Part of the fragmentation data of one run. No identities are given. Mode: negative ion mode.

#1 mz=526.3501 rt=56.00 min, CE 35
325.2710 / 38.2
339.3032 / 100.0
343.1251 / 4.9
353.2872 / 37.0
367.1520 / 5.2
381.4317 / 4.8
450.8627 / 6.4
465.3904 / 7.4
506.2408 / 8.7
508.4853 / 9.3

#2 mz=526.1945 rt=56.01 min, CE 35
325.3774 / 21.6
339.3108 / 100.0
341.1408 / 3.9
353.2484 / 46.9
461.9276 / 3.7
480.2744 / 20.4
481.9451 / 3.6
483.1209 / 3.9
506.0000 / 4.9
508.7109 / 3.4

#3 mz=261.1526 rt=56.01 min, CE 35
243.1476 / 100.0

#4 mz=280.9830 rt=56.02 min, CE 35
237.0488 / 32.5
263.1760 / 45.8
265.1272 / 100.0

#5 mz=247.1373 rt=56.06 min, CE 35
229.1247 / 100.0
231.0947 / 3.5

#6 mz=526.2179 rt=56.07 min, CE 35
325.2952 / 25.3
339.2260 / 100.0
353.2787 / 43.7
367.3207 / 8.4
461.1428 / 9.5
464.1803 / 10.2
479.9020 / 17.3
490.2830 / 5.6
495.5588 / 8.2
508.4366 / 12.3

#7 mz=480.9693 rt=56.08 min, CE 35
231.0744 / 30.6
281.1627 / 53.0
403.3631 / 26.5
434.9593 / 100.0
437.2190 / 21.5
444.2751 / 51.4
450.4851 / 25.7
460.8581 / 24.0
462.3633 / 67.7
463.1649 / 43.5

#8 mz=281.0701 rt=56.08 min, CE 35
97.0020 / 6.7
201.0224 / 5.1
219.1534 / 7.6
235.0047 / 7.8
236.9866 / 40.3
255.1472 / 4.0
261.2666 / 4.6
263.1052 / 80.4
265.1397 / 100.0
266.1788 / 3.3

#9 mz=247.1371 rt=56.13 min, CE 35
229.1562 / 100.0
231.2694 / 3.1

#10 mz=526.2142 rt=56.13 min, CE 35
183.2326 / 6.2
325.1810 / 29.0
339.3312 / 100.0
353.3016 / 28.7
367.3334 / 12.1
461.9525 / 8.9
480.3126 / 15.3
481.8932 / 11.9
497.6697 / 6.9
508.1149 / 26.4

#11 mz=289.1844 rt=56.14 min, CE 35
215.0134 / 7.5
245.0837 / 3.0
271.2006 / 100.0
273.2460 / 4.0

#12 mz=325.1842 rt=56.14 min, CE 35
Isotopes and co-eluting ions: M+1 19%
183.0014 / 100.0
183.9759 / 39.4
185.2391 / 21.2
198.0143 / 5.8
262.3221 / 9.1
279.8798 / 6.2
281.2153 / 5.0
298.7525 / 4.4
308.2096 / 12.4
309.2338 / 9.7

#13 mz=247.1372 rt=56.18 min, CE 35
229.1672 / 100.0
231.1206 / 3.0

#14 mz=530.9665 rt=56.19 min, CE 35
280.9065 / 45.9
330.9360 / 33.1
381.2637 / 42.8
468.1263 / 28.7
484.6867 / 100.0
488.5220 / 35.3
498.6057 / 29.9
511.1906 / 27.4
513.4907 / 33.5
520.5999 / 40.9

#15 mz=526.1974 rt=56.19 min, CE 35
325.3243 / 23.3
339.3796 / 100.0
353.3391 / 21.5
367.2368 / 57.9
459.1340 / 25.7
480.2778 / 35.3
482.2243 / 10.3
487.8860 / 29.1
507.1453 / 23.1
507.9987 / 24.4

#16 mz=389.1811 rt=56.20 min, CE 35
261.2823 / 35.0
299.9959 / 7.3
310.1499 / 8.0
321.2019 / 6.7
321.9351 / 7.7
329.2898 / 9.9
342.8966 / 9.5
345.1166 / 21.0
371.2345 / 100.0
372.2393 / 6.1

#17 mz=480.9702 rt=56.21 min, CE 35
281.1579 / 99.0
369.3196 / 32.9
413.1451 / 34.4
419.4981 / 26.4
434.2527 / 30.2
435.3274 / 100.0
437.3121 / 41.6
448.4488 / 27.0
462.6939 / 67.1
463.3902 / 20.9

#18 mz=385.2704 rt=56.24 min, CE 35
214.1536 / 100.0
325.3277 / 4.9
327.3370 / 6.5
339.0423 / 8.9
339.7360 / 10.1
341.2095 / 19.9
345.2803 / 4.7
350.2417 / 5.4
367.0658 / 25.7
368.3253 / 5.4

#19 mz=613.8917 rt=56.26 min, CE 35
525.9260 / 46.7
551.9746 / 44.7
555.2086 / 48.5
567.2706 / 55.8
577.2516 / 44.3
578.2017 / 58.2
585.3874 / 66.4
593.2363 / 64.7
594.7075 / 51.6
596.1024 / 100.0

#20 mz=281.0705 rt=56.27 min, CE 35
96.9461 / 6.1
148.8145 / 3.9
179.0904 / 7.3
213.2051 / 3.8
237.0314 / 88.8
261.0654 / 9.8
263.1644 / 98.8
265.1173 / 100.0
266.1175 / 5.8
281.0701 / 9.3

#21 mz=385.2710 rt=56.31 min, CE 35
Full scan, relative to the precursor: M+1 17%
214.1147 / 100.0
297.2384 / 7.6
309.2303 / 4.2
338.9769 / 19.0
341.0201 / 10.2
342.1633 / 9.0
349.3221 / 8.7
350.1285 / 4.7
355.3663 / 6.9
367.2617 / 45.3

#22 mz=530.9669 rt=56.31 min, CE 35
269.1637 / 60.0
281.1043 / 100.0
282.9471 / 22.2
331.1329 / 67.8
433.4290 / 20.8
459.2021 / 20.7
484.2272 / 35.6
489.8725 / 36.4
511.2007 / 69.0
512.8432 / 100.0

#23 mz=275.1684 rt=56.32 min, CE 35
257.1522 / 100.0

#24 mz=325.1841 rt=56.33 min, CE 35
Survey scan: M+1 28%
182.9674 / 100.0
184.1167 / 46.2
185.0728 / 10.7
197.9846 / 14.5
240.2472 / 9.0
261.3026 / 6.0
280.0424 / 9.6
282.1434 / 9.0
283.0267 / 6.8
308.2677 / 7.4

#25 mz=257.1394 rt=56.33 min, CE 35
153.0338 / 7.6
169.0259 / 12.6
177.0615 / 14.6
195.1413 / 42.7
211.0044 / 36.9
213.2036 / 93.1
215.1236 / 5.3
221.1656 / 7.7
239.1075 / 100.0
241.1614 / 32.3

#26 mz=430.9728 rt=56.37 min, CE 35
281.0603 / 55.2
285.2366 / 27.2
362.9417 / 40.6
384.7189 / 30.6
385.3904 / 68.2
386.3918 / 100.0
387.4605 / 91.7
394.1543 / 31.7
412.3279 / 78.4
413.1169 / 73.1

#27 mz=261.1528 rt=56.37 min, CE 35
243.2376 / 100.0

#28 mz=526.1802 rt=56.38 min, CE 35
339.2110 / 100.0
367.2518 / 49.1
470.9521 / 14.2
479.9600 / 35.7
489.3373 / 14.7
496.2292 / 14.8
507.2620 / 28.2
508.0773 / 26.1
509.6526 / 14.0
516.3343 / 39.5

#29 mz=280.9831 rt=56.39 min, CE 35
235.0080 / 7.0
237.0863 / 34.6
261.0738 / 3.8
263.0293 / 45.9
265.0234 / 100.0

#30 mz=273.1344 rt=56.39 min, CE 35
155.0861 / 16.7
165.9184 / 8.1
211.1534 / 9.9
213.1087 / 80.0
215.1512 / 24.6
227.1476 / 24.2
228.9792 / 80.6
244.8911 / 13.1
255.1742 / 100.0
257.2453 / 25.2

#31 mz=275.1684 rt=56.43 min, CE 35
231.0945 / 7.4
255.0980 / 3.6
257.1403 / 100.0
259.2299 / 3.2

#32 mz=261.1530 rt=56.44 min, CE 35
243.1530 / 100.0

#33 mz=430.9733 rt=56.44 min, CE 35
281.1720 / 32.9
343.1060 / 22.2
370.3096 / 20.6
371.3615 / 18.3
373.4073 / 20.2
385.2316 / 53.0
387.1641 / 100.0
393.6969 / 33.9
412.1432 / 41.2
412.8664 / 52.8

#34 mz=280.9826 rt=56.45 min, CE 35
164.9226 / 4.7
192.9576 / 3.0
235.1025 / 4.9
237.1263 / 53.0
239.3026 / 8.4
263.2034 / 70.5
265.0222 / 100.0

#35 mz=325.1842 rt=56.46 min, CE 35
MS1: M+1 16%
183.0254 / 100.0
184.1030 / 32.9
184.9984 / 4.4
198.0633 / 10.2
199.1445 / 9.7
239.1493 / 11.4
253.0562 / 4.4
282.2721 / 12.9
283.1789 / 5.7
307.2782 / 8.3

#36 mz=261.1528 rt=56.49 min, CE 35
217.1129 / 4.3
243.1923 / 100.0

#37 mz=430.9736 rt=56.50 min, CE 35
169.0527 / 72.2
257.9853 / 19.0
280.9767 / 66.5
356.7001 / 23.9
370.8036 / 19.0
383.9022 / 28.5
384.9344 / 100.0
385.7514 / 22.9
391.2016 / 13.8
413.1553 / 38.3

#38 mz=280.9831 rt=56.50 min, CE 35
207.2065 / 4.5
235.0184 / 7.1
237.1176 / 73.5
252.9785 / 8.9
263.0130 / 77.7
265.1637 / 100.0

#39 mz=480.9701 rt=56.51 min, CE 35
169.0531 / 36.3
245.0693 / 45.7
307.3721 / 45.0
419.2415 / 41.4
432.1736 / 36.7
434.1419 / 79.5
435.3187 / 69.2
437.1069 / 45.3
461.9156 / 69.9
462.9964 / 100.0

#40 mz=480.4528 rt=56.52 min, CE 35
168.8951 / 49.0
281.1277 / 100.0
311.1458 / 36.4
331.0728 / 37.3
432.1897 / 21.3
441.2866 / 34.8
444.1493 / 50.9
462.1532 / 56.7
463.2249 / 55.1
464.0150 / 25.1

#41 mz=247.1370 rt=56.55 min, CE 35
229.1337 / 100.0

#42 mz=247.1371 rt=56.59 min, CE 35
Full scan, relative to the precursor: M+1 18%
229.1319 / 100.0
231.1808 / 5.5

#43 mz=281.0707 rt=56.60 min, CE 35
97.0749 / 3.6
192.9533 / 3.3
198.9531 / 5.9
219.2756 / 3.6
235.1095 / 6.3
237.0495 / 53.9
263.1085 / 43.6
265.1846 / 100.0

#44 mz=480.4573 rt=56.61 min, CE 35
311.1891 / 100.0
331.2701 / 45.6
370.1695 / 27.3
383.8592 / 26.7
406.3352 / 28.3
434.3008 / 78.7
458.4240 / 28.2
461.1979 / 36.6
462.2977 / 87.7
463.2834 / 42.5

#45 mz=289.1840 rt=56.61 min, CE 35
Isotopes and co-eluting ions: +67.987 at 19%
227.1905 / 5.0
243.0656 / 3.8
245.1547 / 3.4
271.2300 / 100.0

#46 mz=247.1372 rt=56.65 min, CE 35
229.1192 / 100.0

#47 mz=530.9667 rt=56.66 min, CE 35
280.9767 / 49.8
331.1578 / 45.7
380.9987 / 62.8
397.4282 / 41.5
439.1400 / 74.2
463.1516 / 34.9
470.2842 / 47.7
487.5567 / 49.0
494.1349 / 31.2
512.8353 / 100.0

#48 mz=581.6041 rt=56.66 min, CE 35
281.0859 / 31.2
282.7748 / 49.6
380.9336 / 38.5
393.3191 / 34.4
493.2957 / 100.0
535.0431 / 52.8
537.1645 / 49.6
562.1623 / 76.5
563.0092 / 66.5
565.0679 / 29.6

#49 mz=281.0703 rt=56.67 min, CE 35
218.9923 / 3.0
235.0631 / 9.8
237.0615 / 62.0
263.1625 / 59.1
265.1075 / 100.0
266.0725 / 4.6

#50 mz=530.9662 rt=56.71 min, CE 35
331.0273 / 70.6
371.0516 / 28.7
381.0568 / 52.3
445.1183 / 20.6
461.3547 / 20.7
471.6607 / 40.5
485.0045 / 68.9
494.4161 / 43.0
512.1906 / 26.0
513.0594 / 100.0

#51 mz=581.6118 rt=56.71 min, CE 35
363.2534 / 42.1
375.1993 / 57.6
395.3593 / 45.8
445.1600 / 41.0
501.1760 / 41.8
521.6984 / 52.9
535.2232 / 94.1
537.1402 / 100.0
562.0097 / 55.7
563.3329 / 53.7

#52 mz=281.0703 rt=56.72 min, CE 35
222.2124 / 4.7
235.0405 / 6.6
236.9767 / 38.2
238.1132 / 3.6
261.0178 / 5.8
263.1865 / 81.1
265.1236 / 100.0

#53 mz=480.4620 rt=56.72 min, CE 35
219.0960 / 32.6
331.1121 / 32.4
352.1819 / 29.4
388.1708 / 33.7
393.0964 / 31.5
411.9196 / 100.0
417.2033 / 66.6
436.2054 / 39.6
462.1917 / 66.4
472.1348 / 53.0

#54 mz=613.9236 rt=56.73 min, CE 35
537.5414 / 44.3
539.8566 / 48.0
567.7742 / 64.3
570.9756 / 32.1
578.6514 / 89.0
587.0352 / 36.5
593.9932 / 100.0
595.3776 / 78.0
596.5239 / 35.7
598.8549 / 69.2

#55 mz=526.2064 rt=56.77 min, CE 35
339.3779 / 10.1
367.4210 / 48.7
389.7615 / 11.4
457.9492 / 7.1
480.2079 / 100.0
482.2401 / 9.5
488.1309 / 14.4
507.9921 / 37.5
509.4946 / 8.7
511.2648 / 8.2

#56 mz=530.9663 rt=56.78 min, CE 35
148.8814 / 22.8
280.9658 / 45.4
426.0286 / 41.0
426.9927 / 15.5
435.2106 / 28.1
485.0663 / 59.0
487.2451 / 16.6
494.2156 / 17.0
511.1600 / 31.3
513.0033 / 100.0

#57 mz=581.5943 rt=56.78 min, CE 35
289.1411 / 54.2
319.1092 / 45.2
436.4459 / 41.3
500.3543 / 93.8
523.3808 / 43.3
534.5148 / 97.8
535.6162 / 52.1
537.4213 / 50.5
563.2097 / 70.9
564.3045 / 100.0

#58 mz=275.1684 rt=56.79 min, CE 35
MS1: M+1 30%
257.1169 / 100.0

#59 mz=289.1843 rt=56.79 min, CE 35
227.2495 / 3.1
271.2894 / 100.0
273.1503 / 4.8

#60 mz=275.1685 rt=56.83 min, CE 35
255.1380 / 4.3
257.1259 / 100.0
259.1865 / 3.4

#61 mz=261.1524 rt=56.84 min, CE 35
217.2502 / 3.1
243.1316 / 100.0
245.1777 / 3.5

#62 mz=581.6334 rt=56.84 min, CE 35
218.8494 / 33.4
268.7859 / 25.0
391.2352 / 29.4
439.3198 / 22.3
494.4343 / 40.3
523.5035 / 25.4
535.5291 / 29.2
537.3581 / 100.0
561.0995 / 43.1
563.0165 / 66.5

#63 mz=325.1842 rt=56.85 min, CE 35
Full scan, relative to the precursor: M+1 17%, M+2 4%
169.9781 / 5.4
182.9653 / 100.0
183.9784 / 28.9
185.0201 / 14.8
198.0941 / 14.5
199.1644 / 7.2
253.1356 / 7.0
280.0560 / 3.8
282.0321 / 16.0
308.2924 / 8.7

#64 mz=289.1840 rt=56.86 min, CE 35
271.1459 / 100.0
273.1539 / 3.1

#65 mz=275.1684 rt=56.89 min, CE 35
231.0250 / 3.1
257.2210 / 100.0
259.1104 / 3.2

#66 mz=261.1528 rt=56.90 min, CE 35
243.1124 / 100.0

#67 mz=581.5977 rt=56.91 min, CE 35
281.1985 / 58.0
331.0504 / 100.0
381.2763 / 71.3
409.2130 / 79.1
467.4479 / 75.7
496.8376 / 96.1
509.2354 / 58.9
535.2692 / 89.3
537.1292 / 70.0
563.3785 / 72.1

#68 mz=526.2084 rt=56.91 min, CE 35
270.7574 / 10.9
311.2076 / 31.7
372.1124 / 10.9
440.0082 / 44.6
454.2096 / 16.6
463.4443 / 16.5
479.9472 / 100.0
482.3751 / 32.5
505.9594 / 14.6
508.0434 / 15.9

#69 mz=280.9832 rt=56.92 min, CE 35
213.1836 / 3.5
236.9526 / 40.9
239.0379 / 3.4
263.1614 / 76.5
265.0988 / 100.0

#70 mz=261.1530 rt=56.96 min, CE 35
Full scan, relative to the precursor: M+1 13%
243.1160 / 100.0
245.2296 / 3.7

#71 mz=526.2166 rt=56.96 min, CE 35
320.3534 / 37.5
339.4075 / 100.0
367.2733 / 64.6
421.4350 / 47.2
454.2549 / 35.4
458.0557 / 81.6
473.9975 / 47.8
480.2820 / 68.5
506.2084 / 43.3
508.3508 / 70.5

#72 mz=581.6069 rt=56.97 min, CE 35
257.1109 / 38.6
281.1209 / 48.5
381.0901 / 30.5
436.1898 / 31.2
502.4000 / 28.9
512.9114 / 38.5
535.2825 / 66.7
536.9299 / 78.5
563.6555 / 100.0
573.3381 / 27.2

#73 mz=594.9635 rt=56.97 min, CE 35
322.7762 / 5.2
462.3260 / 4.2
513.3152 / 5.5
531.0419 / 100.0
535.2474 / 5.1
549.2144 / 10.5
551.0670 / 7.5
554.8261 / 3.5
576.4707 / 10.5
577.1762 / 6.3

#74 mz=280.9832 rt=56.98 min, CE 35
169.2124 / 4.4
234.9700 / 4.9
237.0782 / 47.1
245.1394 / 4.4
263.0739 / 80.2
265.1573 / 100.0

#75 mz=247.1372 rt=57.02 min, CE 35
229.1137 / 100.0

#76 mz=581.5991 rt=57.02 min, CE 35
219.0399 / 56.1
306.2457 / 21.5
446.8632 / 48.5
459.1656 / 33.0
514.1783 / 22.4
534.9413 / 97.5
537.7750 / 100.0
552.6785 / 70.2
563.5265 / 66.3
564.2204 / 37.3

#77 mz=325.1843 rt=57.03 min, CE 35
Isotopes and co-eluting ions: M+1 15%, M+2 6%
183.0705 / 100.0
184.0602 / 35.2
185.0086 / 13.3
198.0181 / 24.1
198.9791 / 10.0
254.3187 / 7.0
282.2014 / 15.2
307.7877 / 12.2
308.7336 / 10.5
325.1807 / 18.0

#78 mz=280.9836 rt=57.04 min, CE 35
192.0846 / 3.4
209.1419 / 4.4
219.2203 / 4.6
237.0452 / 59.4
261.2321 / 3.0
262.1515 / 5.6
263.1367 / 60.4
265.0658 / 100.0

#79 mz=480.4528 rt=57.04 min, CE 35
281.3015 / 62.0
330.9933 / 52.6
391.0234 / 37.3
434.2652 / 100.0
435.8904 / 44.8
442.1765 / 36.5
461.2705 / 55.9
462.1985 / 30.9
463.2552 / 22.7
472.6639 / 24.6

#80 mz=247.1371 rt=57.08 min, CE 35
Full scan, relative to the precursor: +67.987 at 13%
229.2054 / 100.0
231.0174 / 3.4

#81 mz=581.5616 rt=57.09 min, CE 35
431.0540 / 62.4
501.4543 / 57.1
523.4003 / 49.3
525.8304 / 31.9
534.9886 / 85.2
536.0190 / 32.9
537.1339 / 53.9
545.4289 / 39.4
563.1073 / 100.0
564.2803 / 49.5

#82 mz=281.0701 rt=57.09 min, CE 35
237.0501 / 42.5
263.0048 / 77.0
265.1960 / 100.0
275.1992 / 5.1

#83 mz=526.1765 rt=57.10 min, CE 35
339.3525 / 63.1
430.0715 / 20.9
458.1752 / 39.9
480.0983 / 79.8
481.0972 / 15.7
490.1484 / 19.7
508.1615 / 100.0
511.0695 / 31.7
516.6902 / 30.2
517.4077 / 30.7

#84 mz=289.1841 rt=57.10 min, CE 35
227.0895 / 4.3
245.0098 / 3.3
271.2389 / 100.0
273.2023 / 4.2

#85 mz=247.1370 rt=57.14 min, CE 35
229.1185 / 100.0

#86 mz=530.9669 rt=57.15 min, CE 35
219.0484 / 50.1
331.1198 / 100.0
419.1248 / 38.5
439.1659 / 49.2
462.9724 / 41.2
472.7574 / 31.5
485.1324 / 54.7
487.5746 / 31.7
511.2548 / 57.9
513.3167 / 67.3

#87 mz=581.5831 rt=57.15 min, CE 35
431.0172 / 52.2
486.2034 / 82.3
493.4204 / 75.9
496.9301 / 47.2
523.1335 / 75.0
534.9763 / 49.0
535.7042 / 100.0
543.5746 / 53.3
544.2476 / 59.4
558.3953 / 77.0

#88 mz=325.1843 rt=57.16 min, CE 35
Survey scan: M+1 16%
169.9100 / 8.6
183.0033 / 100.0
184.0142 / 48.4
184.9976 / 16.3
198.0043 / 10.6
199.0327 / 6.3
281.1589 / 5.6
282.0557 / 20.5
308.0453 / 8.5
309.1195 / 9.7

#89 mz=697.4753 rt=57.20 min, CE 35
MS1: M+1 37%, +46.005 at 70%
278.9888 / 4.8
331.2921 / 5.7
339.8685 / 4.0
505.0148 / 7.7
510.4579 / 73.3
524.3494 / 5.2
526.4086 / 100.0
651.1974 / 13.4
659.2063 / 3.6
676.8410 / 3.9

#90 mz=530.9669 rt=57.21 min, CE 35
281.0935 / 51.8
327.3002 / 39.1
331.0411 / 100.0
381.0229 / 38.2
427.4290 / 22.5
463.1030 / 20.9
484.9349 / 68.3
488.4456 / 26.3
508.3043 / 20.5
512.8669 / 63.5

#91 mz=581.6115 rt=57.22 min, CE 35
289.2225 / 37.8
326.8528 / 35.3
331.0975 / 41.7
466.0737 / 26.3
491.1986 / 60.2
513.1846 / 17.7
521.8806 / 18.0
523.1721 / 100.0
535.4166 / 36.8
536.4435 / 23.1

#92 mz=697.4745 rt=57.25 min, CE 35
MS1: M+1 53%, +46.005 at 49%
425.2538 / 4.6
509.4965 / 8.0
510.5028 / 69.7
526.3982 / 100.0
625.9966 / 5.2
633.4813 / 6.5
651.0171 / 8.2
651.6928 / 3.9
681.7401 / 6.1

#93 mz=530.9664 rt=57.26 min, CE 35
281.2284 / 21.0
331.0792 / 22.5
381.0095 / 29.5
420.9545 / 16.9
450.9535 / 15.9
471.2637 / 29.2
484.5897 / 28.5
485.2904 / 46.0
498.4734 / 15.4
512.5620 / 100.0

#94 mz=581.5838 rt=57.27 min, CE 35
491.3123 / 55.4
506.6939 / 100.0
513.2418 / 92.5
513.9592 / 41.1
527.3660 / 42.1
535.4685 / 75.0
537.3398 / 83.2
542.8723 / 49.4
545.4462 / 40.7
563.9094 / 57.3

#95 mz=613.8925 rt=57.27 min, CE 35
256.9011 / 45.1
397.2213 / 40.1
517.3066 / 25.0
530.1159 / 31.5
539.6887 / 33.7
553.0342 / 34.3
554.0765 / 37.6
567.6787 / 100.0
570.3011 / 36.2
595.4296 / 60.1

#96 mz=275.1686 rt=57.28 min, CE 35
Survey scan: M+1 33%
257.1310 / 100.0

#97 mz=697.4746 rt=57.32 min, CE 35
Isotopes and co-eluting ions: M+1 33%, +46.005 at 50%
369.2180 / 4.2
454.3452 / 3.2
510.3210 / 68.1
526.3343 / 100.0
629.5585 / 4.9
637.5032 / 4.7
651.4338 / 14.9
676.9430 / 3.5

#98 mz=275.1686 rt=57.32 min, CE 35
231.0533 / 3.1
257.2352 / 100.0

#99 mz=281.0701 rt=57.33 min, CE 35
121.0603 / 4.7
209.0752 / 3.5
237.0266 / 46.9
239.2151 / 3.7
263.0443 / 68.7
265.0555 / 100.0
266.2469 / 10.3

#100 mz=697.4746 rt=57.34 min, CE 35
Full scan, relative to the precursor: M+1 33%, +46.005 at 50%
510.3622 / 48.5
511.5049 / 35.7
526.4272 / 39.4
527.5182 / 100.0
613.9727 / 20.3
617.4294 / 22.3
652.2584 / 33.9
679.0123 / 15.0
680.3195 / 41.0
688.4991 / 55.7

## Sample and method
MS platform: LTQ-FT (Thermo Fisher Scientific)
This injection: a blank or control run
Project: LC-MS analysis of parsley
